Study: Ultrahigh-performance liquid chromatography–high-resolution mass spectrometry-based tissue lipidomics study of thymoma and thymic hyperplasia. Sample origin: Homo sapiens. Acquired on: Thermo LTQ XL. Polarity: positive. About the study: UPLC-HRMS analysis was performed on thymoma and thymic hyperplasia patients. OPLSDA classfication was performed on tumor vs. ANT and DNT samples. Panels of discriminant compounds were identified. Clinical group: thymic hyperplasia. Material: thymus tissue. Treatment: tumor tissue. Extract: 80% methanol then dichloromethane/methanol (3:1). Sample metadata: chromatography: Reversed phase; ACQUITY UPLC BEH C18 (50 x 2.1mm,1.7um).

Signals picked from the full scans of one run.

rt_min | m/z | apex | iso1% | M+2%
2.40 | 251.143 | 7.0e3 | - | -
2.40 | 187.126 | 5.4e3 | - | -
2.40 | 381.277 | 4.0e3 | - | -
2.42 | 167.012 | 4.9e4 | - | -
2.42 | 171.149 | 4.0e4 | - | -
2.42 | 660.423 | 3.0e4 | 38 | 7
2.42 | 772.611 | 2.6e4 | 30 | 10
2.42 | 168.122 | 9.0e3 | - | -
2.42 | 231.970 | 4.4e3 | - | -
2.42 | 256.175 | 4.2e3 | - | -
2.44 | 702.210 | 1.0e4 | 44 | 32
2.44 | 109.075 | 6.7e3 | - | -
2.46 | 132.101 | 6.8e4 | - | -
2.48 | 111.091 | 6.4e4 | - | -
2.48 | 730.241 | 5.8e3 | 58 | 31
2.48 | 196.820 | 4.4e3 | - | -
2.52 | 728.585 | 2.6e4 | 29 | 8
2.52 | 212.149 | 6.3e3 | - | -
2.52 | 150.112 | 6.2e3 | - | -
2.52 | 378.999 | 4.2e3 | - | -
2.52 | 205.085 | 4.1e3 | - | -
2.54 | 159.149 | 7.2e3 | - | -
2.54 | 156.149 | 5.3e3 | - | -
2.56 | 116.143 | 3.0e4 | - | -
2.56 | 141.113 | 1.6e4 | - | -
2.56 | 657.517 | 6.1e3 | 35 | -
2.56 | 410.372 | 5.2e3 | 21 | -
2.57 | 143.154 | 1.6e4 | - | -
2.57 | 141.138 | 1.2e4 | - | -
2.57 | 455.429 | 4.4e3 | - | -
2.57 | 139.049 | 3.9e3 | - | -
2.59 | 115.122 | 7.1e4 | - | -
2.59 | 132.101 | 7.1e4 | - | -
2.59 | 111.091 | 6.6e4 | 4 | -
2.59 | 125.107 | 2.5e4 | - | -
2.59 | 104.070 | 2.1e4 | - | -
2.61 | 684.559 | 2.8e4 | 24 | 7
2.63 | 324.216 | 3.0e4 | 12 | -
2.63 | 110.059 | 1.4e4 | - | -
2.63 | 114.065 | 6.7e3 | - | -
2.65 | 144.101 | 1.1e4 | - | -
2.65 | 196.154 | 6.4e3 | - | -
2.67 | 429.403 | 3.4e4 | - | -
2.67 | 195.122 | 1.4e4 | - | -
2.67 | 530.345 | 1.4e4 | - | -
2.67 | 265.007 | 1.3e4 | - | -
2.69 | 157.133 | 1.3e4 | - | -
2.69 | 228.149 | 3.9e3 | - | -
2.71 | 250.955 | 6.2e4 | - | -
2.71 | 294.981 | 4.6e3 | - | -
2.73 | 174.160 | 7.8e4 | - | -
2.73 | 115.122 | 7.3e4 | - | -
2.73 | 640.533 | 2.7e4 | 26 | -
2.73 | 116.106 | 2.1e4 | - | -
2.73 | 240.268 | 1.5e4 | - | -
2.73 | 445.365 | 1.0e4 | 17 | -
2.73 | 134.986 | 9.9e3 | - | -
2.73 | 283.299 | 6.5e3 | - | -
2.73 | 241.252 | 5.9e3 | - | -
2.73 | 210.196 | 4.4e3 | - | -
2.75 | 267.982 | 1.8e4 | - | -
2.75 | 516.423 | 1.4e4 | 26 | -
2.75 | 384.934 | 9.7e3 | - | -
2.75 | 240.180 | 7.3e3 | - | -
2.75 | 479.491 | 6.4e3 | 27 | -
2.75 | 544.454 | 6.0e3 | - | -
2.75 | 430.406 | 5.8e3 | - | -
2.77 | 311.013 | 7.8e4 | - | -
2.77 | 115.122 | 7.5e4 | - | -
2.77 | 111.091 | 6.7e4 | - | -
2.77 | 139.122 | 3.1e4 | - | -
2.77 | 184.180 | 2.0e4 | - | -
2.77 | 221.059 | 5.4e3 | - | -
2.79 | 117.138 | 3.3e4 | - | -
2.81 | 382.285 | 1.2e4 | - | -
2.81 | 381.277 | 8.7e3 | - | -
2.81 | 410.361 | 8.1e3 | 18 | -
2.81 | 774.560 | 6.7e3 | 46 | 21
2.81 | 114.110 | 5.4e3 | - | -
2.83 | 118.085 | 7.1e4 | - | -
2.83 | 596.507 | 1.6e4 | 33 | -
2.91 | 675.604 | 1.4e4 | - | -
2.91 | 338.316 | 9.4e3 | - | -
2.91 | 339.331 | 7.3e3 | - | -
2.91 | 675.530 | 6.6e3 | 110 | -
2.91 | 338.300 | 5.6e3 | - | -
2.92 | 675.639 | 3.0e4 | 50 | -
2.92 | 338.327 | 1.8e4 | - | -
2.92 | 676.721 | 1.5e4 | 36 | -
2.92 | 338.308 | 9.9e3 | - | -
2.92 | 338.371 | 9.4e3 | - | -
2.92 | 338.374 | 7.4e3 | - | -
2.92 | 675.513 | 5.7e3 | 78 | -
2.92 | 487.479 | 4.4e3 | - | -
2.94 | 1029.907 | 6.3e4 | 72 | 24
2.94 | 649.659 | 3.5e4 | 32 | 8
2.94 | 105.041 | 2.0e4 | - | -
2.94 | 376.296 | 1.3e4 | 25 | -
2.94 | 422.292 | 1.3e4 | 20 | -
2.94 | 805.693 | 1.1e4 | 62 | -
2.94 | 273.493 | 8.3e3 | - | -
2.94 | 198.707 | 8.2e3 | - | -
2.94 | 675.909 | 6.3e3 | - | -
2.94 | 675.451 | 5.4e3 | 173 | -
2.94 | 341.350 | 5.0e3 | - | -
2.94 | 501.426 | 4.6e3 | - | -
2.96 | 777.699 | 7.7e4 | 43 | 11
2.96 | 791.641 | 2.8e4 | 41 | 15
2.96 | 763.646 | 2.3e4 | 61 | -
2.96 | 925.621 | 1.9e4 | 50 | 20
2.96 | 676.733 | 1.6e4 | 35 | -
2.96 | 196.815 | 1.5e4 | - | -
2.96 | 897.625 | 1.4e4 | 73 | -
2.96 | 466.306 | 1.1e4 | - | -
2.96 | 1034.987 | 1.0e4 | 58 | -
2.96 | 1001.911 | 7.8e3 | 48 | -
2.96 | 198.704 | 7.3e3 | - | -
2.96 | 819.744 | 6.7e3 | - | -
2.96 | 794.817 | 6.6e3 | - | -
2.96 | 1096.957 | 6.4e3 | 81 | -
2.96 | 304.299 | 6.1e3 | - | -
2.96 | 560.293 | 5.3e3 | - | -
2.96 | 1087.932 | 4.8e3 | - | -
2.96 | 429.252 | 4.8e3 | - | -
2.96 | 675.394 | 4.4e3 | - | -
2.96 | 1163.884 | 4.4e3 | - | -
2.96 | 198.698 | 4.1e3 | - | -
2.96 | 1086.930 | 3.9e3 | - | -
2.96 | 116.030 | 3.9e3 | - | -
2.97 | 676.699 | 3.8e4 | 23 | -
2.97 | 168.921 | 1.5e4 | - | -
2.97 | 759.625 | 9.5e3 | 57 | -
2.97 | 829.785 | 7.5e3 | 101 | -
2.97 | 169.171 | 6.9e3 | - | -
2.97 | 1031.980 | 6.2e3 | 121 | -
2.97 | 522.296 | 5.0e3 | - | -
2.97 | 303.290 | 5.0e3 | - | -
2.97 | 675.295 | 4.3e3 | - | -
2.97 | 1031.606 | 4.0e3 | - | -
2.99 | 338.350 | 5.8e4 | 9 | -
2.99 | 338.331 | 5.5e4 | 22 | -
2.99 | 338.334 | 5.3e4 | 23 | -
2.99 | 676.706 | 4.4e4 | 16 | -
2.99 | 675.715 | 4.0e4 | 43 | 22
2.99 | 676.647 | 3.3e4 | 25 | -
2.99 | 494.300 | 1.7e4 | 29 | -
2.99 | 339.353 | 1.3e4 | - | -
2.99 | 283.741 | 1.3e4 | - | -
2.99 | 675.757 | 1.2e4 | - | -
2.99 | 339.334 | 1.2e4 | - | -
2.99 | 355.378 | 8.8e3 | - | -
2.99 | 198.702 | 8.3e3 | - | -
2.99 | 610.270 | 5.9e3 | - | -
2.99 | 508.353 | 5.8e3 | - | -
2.99 | 656.276 | 4.1e3 | - | -
3.00 | 675.618 | 2.4e4 | 42 | 11
3.00 | 338.320 | 1.5e4 | 24 | -
3.00 | 338.359 | 1.3e4 | - | -
3.00 | 552.480 | 1.2e4 | 35 | -
3.00 | 338.364 | 1.1e4 | - | -
3.00 | 484.436 | 4.6e3 | - | -
3.00 | 589.291 | 4.0e3 | - | -
3.02 | 196.820 | 1.3e4 | - | -
3.02 | 528.417 | 1.0e4 | - | -
3.02 | 454.308 | 6.9e3 | - | -
3.02 | 312.325 | 5.7e3 | - | -
3.02 | 502.314 | 4.6e3 | - | -
3.02 | 717.637 | 3.9e3 | - | -
3.04 | 121.122 | 5.7e4 | - | -
3.04 | 514.366 | 4.0e4 | 22 | -
3.04 | 338.351 | 2.6e4 | - | -
3.04 | 484.489 | 8.9e3 | - | -
3.04 | 677.663 | 6.4e3 | - | -
3.04 | 198.709 | 5.8e3 | - | -
3.04 | 486.371 | 4.3e3 | - | -
3.07 | 588.287 | 1.8e4 | - | -
3.07 | 500.422 | 1.1e4 | - | -
3.07 | 338.327 | 4.4e3 | - | -
3.10 | 508.454 | 1.1e4 | 37 | -
3.10 | 774.560 | 6.4e3 | - | -
3.12 | 132.101 | 7.4e4 | - | -
3.16 | 174.160 | 7.3e4 | - | -
3.16 | 115.122 | 7.1e4 | - | -
3.16 | 111.091 | 6.3e4 | - | -
3.16 | 167.012 | 3.0e4 | - | -
3.20 | 118.085 | 6.8e4 | - | -
3.21 | 100.075 | 1.5e4 | - | -
3.21 | 642.433 | 7.3e3 | 37 | -
3.21 | 382.366 | 5.4e3 | - | -
3.23 | 350.340 | 3.1e4 | 14 | -
3.23 | 116.143 | 2.6e4 | 5 | -
3.23 | 670.464 | 1.6e4 | 32 | 9
3.23 | 464.429 | 8.4e3 | 20 | -
3.23 | 228.195 | 6.2e3 | - | -
3.23 | 196.817 | 4.6e3 | - | -
3.25 | 174.160 | 7.5e4 | - | -
3.25 | 145.169 | 6.1e4 | - | -
3.25 | 427.424 | 4.0e4 | 15 | -
3.25 | 125.985 | 8.2e3 | - | -
3.27 | 111.091 | 6.6e4 | - | -
